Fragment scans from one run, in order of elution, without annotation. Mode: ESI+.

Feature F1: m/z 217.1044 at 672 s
107.907 12
113.959 19
114.970 17
133.926 13
140.984 13
146.963 17
149.017 17
166.929 14
176.121 12
176.911 12
184.956 17
192.965 13
205.192 15
217.103 100

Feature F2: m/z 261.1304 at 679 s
84.045 9
97.041 13
102.946 15
104.950 15
111.085 13
112.052 13
148.978 12
149.949 8
171.986 7
172.941 9
217.017 10
259.109 7
261.132 100

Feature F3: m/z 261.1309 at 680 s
177.111 9
214.927 14
218.948 19
254.958 12
261.128 100

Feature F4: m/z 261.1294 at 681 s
102.971 14
119.961 12
170.987 9
193.057 9
198.988 8
212.867 14
218.938 13
227.138 7
254.958 11
261.128 100

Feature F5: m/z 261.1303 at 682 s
119.084 11
151.041 11
152.930 7
203.036 9
208.878 9
219.934 12
228.103 10
259.114 8
261.130 100

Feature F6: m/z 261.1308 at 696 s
260.112 15
260.157 4
260.222 9
261.132 100
261.264 12

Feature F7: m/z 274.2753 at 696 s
83.088 10
106.090 16
115.055 12
146.106 10
247.064 10
256.175 9
274.273 100

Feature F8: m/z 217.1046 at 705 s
121.064 13
192.968 14
217.106 100

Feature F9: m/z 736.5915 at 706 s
80.051 26
109.086 7
109.100 7
176.140 12
184.079 7
297.677 7
300.274 7
302.285 98
303.291 8
362.303 32
447.300 7
563.542 7
734.570 16
736.590 100

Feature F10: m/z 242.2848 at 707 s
85.102 10
91.062 11
181.161 9
227.866 8
242.283 100

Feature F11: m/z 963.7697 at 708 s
283.263 97
284.267 23
311.294 100
312.299 21

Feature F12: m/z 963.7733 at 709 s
283.264 100
284.268 16
311.295 93
312.297 18

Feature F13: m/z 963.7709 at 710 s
283.264 100
284.268 16
311.295 100
312.299 27

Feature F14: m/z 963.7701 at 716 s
283.263 100
284.267 16
311.295 93
312.299 18

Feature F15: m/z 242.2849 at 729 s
85.102 12
95.057 6
200.194 6
204.886 7
242.283 100

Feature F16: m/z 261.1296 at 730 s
251.899 11
256.168 9
259.114 20
261.131 100

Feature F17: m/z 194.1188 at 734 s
133.082 12
135.046 28
194.120 100

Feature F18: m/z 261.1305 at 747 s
84.084 12
158.059 9
190.875 9
200.855 7
208.879 10
210.903 11
231.862 10
237.868 9
259.121 9
259.238 10
261.131 100

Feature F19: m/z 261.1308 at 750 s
81.074 13
208.875 6
210.900 10
235.930 7
236.932 5
237.872 9
238.884 7
250.918 7
254.888 7
261.132 100

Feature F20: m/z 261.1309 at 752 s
237.607 69
239.031 100
251.603 44

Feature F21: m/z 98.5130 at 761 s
86.007 25
87.005 100
96.010 42

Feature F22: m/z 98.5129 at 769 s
84.003 10
86.113 16
87.006 100
89.002 5
95.012 20
96.009 75
97.010 21

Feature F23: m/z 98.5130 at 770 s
80.975 7
86.006 7
87.007 69
88.005 17
90.947 19
95.953 11
96.009 100

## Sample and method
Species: Homo sapiens
Mass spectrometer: maXis
Method: maXis QTOF LC-MS
Title: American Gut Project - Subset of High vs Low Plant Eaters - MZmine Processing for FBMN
